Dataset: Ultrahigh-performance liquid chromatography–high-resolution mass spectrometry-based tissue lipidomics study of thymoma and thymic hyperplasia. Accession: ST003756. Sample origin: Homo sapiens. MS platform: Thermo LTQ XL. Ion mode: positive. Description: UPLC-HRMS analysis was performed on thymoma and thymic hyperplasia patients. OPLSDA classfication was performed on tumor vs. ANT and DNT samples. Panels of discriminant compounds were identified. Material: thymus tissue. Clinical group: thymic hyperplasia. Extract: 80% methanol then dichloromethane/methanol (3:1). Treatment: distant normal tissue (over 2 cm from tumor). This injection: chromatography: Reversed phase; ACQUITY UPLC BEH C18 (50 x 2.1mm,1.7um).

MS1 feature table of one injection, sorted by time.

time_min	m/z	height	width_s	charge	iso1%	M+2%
5.52	305.078	4.5e3	9	-	-	-
5.52	218.138	3.6e3	13	-	-	-
5.52	259.965	3.5e3	11	-	-	-
5.52	426.981	3.4e3	9	-	-	-
5.52	494.967	3.4e3	19	-	-	-
5.52	228.195	3.4e3	26	-	-	-
5.52	412.928	3.3e3	11	-	-	-
5.52	562.517	3.1e3	22	-	-	-
5.52	434.912	2.9e3	11	-	-	-
5.54	384.934	3.3e4	11	1	5	-
5.54	265.008	2.1e4	10	-	-	-
5.54	283.018	1.3e4	12	-	-	-
5.54	221.060	1.1e4	19	-	-	-
5.54	134.986	1.0e4	29	-	-	-
5.54	122.080	9.2e3	7	-	-	-
5.54	223.148	8.3e3	59	-	-	-
5.54	198.744	4.9e3	24	-	-	-
5.54	105.042	4.3e3	6	-	-	-
5.54	398.986	4.3e3	13	-	-	-
5.54	513.505	3.9e3	8	-	-	-
5.54	514.954	3.7e3	15	-	-	-
5.54	265.195	3.2e3	38	-	-	-
5.54	191.085	3.2e3	48	-	-	-
5.54	371.070	3.0e3	12	-	-	-
5.56	487.038	1.6e4	10	-	-	-
5.56	677.557	1.1e4	12	-	-	-
5.56	224.956	7.7e3	9	-	-	-
5.56	406.916	7.6e3	12	-	-	-
5.56	518.913	6.4e3	12	-	-	-
5.56	488.392	5.2e3	30	-	-	-
5.56	287.073	3.5e3	12	-	-	-
5.56	504.970	3.5e3	15	-	-	-
5.56	434.910	3.3e3	12	-	-	-
5.56	490.918	3.3e3	15	-	-	-
5.56	429.190	3.1e3	35	-	-	-
5.56	794.980	2.9e3	7	-	-	-
5.58	384.346	5.2e4	19	1	13	-
5.58	802.593	2.7e4	17	-	-	-
5.58	494.564	5.5e3	12	-	-	-
5.58	766.535	5.2e3	15	-	-	-
5.58	325.064	3.6e3	8	-	-	-
5.58	794.968	3.4e3	36	-	-	-
5.59	584.559	3.7e4	9	1	39	7
5.59	196.859	7.1e3	9	-	-	-
5.59	808.509	4.9e3	16	1	46	-
5.59	139.050	4.6e3	71	-	-	-
5.59	146.165	4.2e3	13	-	-	-
5.59	800.540	3.7e3	15	1	38	-
5.59	428.387	3.2e3	11	-	-	-
5.61	111.091	6.4e4	24	-	-	-
5.61	502.314	3.8e3	27	-	-	-
5.61	218.211	3.8e3	13	-	-	-
5.61	158.117	3.7e3	116	-	-	-
5.63	827.661	2.8e4	11	1	49	9
5.63	832.581	5.7e3	11	-	-	-
5.65	704.579	5.6e3	13	-	-	-
5.65	194.117	5.3e3	17	-	-	-
5.65	131.117	4.5e3	22	-	-	-
5.65	762.561	3.3e3	9	-	-	-
5.65	651.565	3.2e3	18	-	-	-
5.65	738.505	2.9e3	10	-	-	-
5.67	784.546	1.6e4	11	1	38	-
5.67	904.588	8.3e3	13	1	51	-
5.67	137.045	6.9e3	23	-	-	-
5.67	703.572	5.5e3	11	-	-	-
5.67	198.740	4.1e3	9	-	-	-
5.67	760.546	4.1e3	14	1	60	-
5.67	654.565	4.1e3	16	1	41	-
5.68	145.169	7.0e4	18	1	5	-
5.68	325.219	4.7e3	68	-	-	-
5.68	771.561	3.4e3	12	1	65	-
5.70	842.587	1.1e4	8	1	51	13
5.70	836.563	7.9e3	10	1	37	-
5.70	470.418	5.6e3	85	-	-	-
5.72	466.532	9.2e3	9	1	29	-
5.72	386.377	6.7e3	10	1	26	-
5.74	632.607	4.6e3	42	-	-	-
5.76	721.583	8.4e3	9	1	45	-
5.79	902.572	3.2e4	8	1	44	-
5.79	712.450	8.8e3	9	1	44	-
5.79	457.434	3.6e3	20	-	-	-
5.81	740.481	2.5e4	8	1	44	8
5.81	556.564	1.1e4	8	1	28	-
5.89	540.490	7.1e3	9	-	-	-
5.89	541.508	3.3e3	11	-	-	-
5.91	764.520	7.5e3	11	1	44	-
5.91	196.862	6.7e3	24	-	-	-
5.91	540.582	5.0e3	11	-	-	-
5.92	541.551	9.7e3	11	-	-	-
5.92	832.581	5.0e3	10	-	-	-
5.92	768.551	4.2e3	12	1	41	-
5.92	794.965	3.1e3	37	-	-	-
5.94	826.593	7.0e3	12	1	53	-
5.94	135.135	4.4e3	11	-	-	-
5.94	824.576	4.2e3	12	1	67	-
5.96	566.548	1.4e4	12	1	37	-
5.96	196.863	6.2e3	34	-	-	-
5.96	113.070	5.0e3	6	-	-	-
5.96	198.747	3.6e3	11	-	-	-
5.98	540.558	1.7e4	6	1	24	-
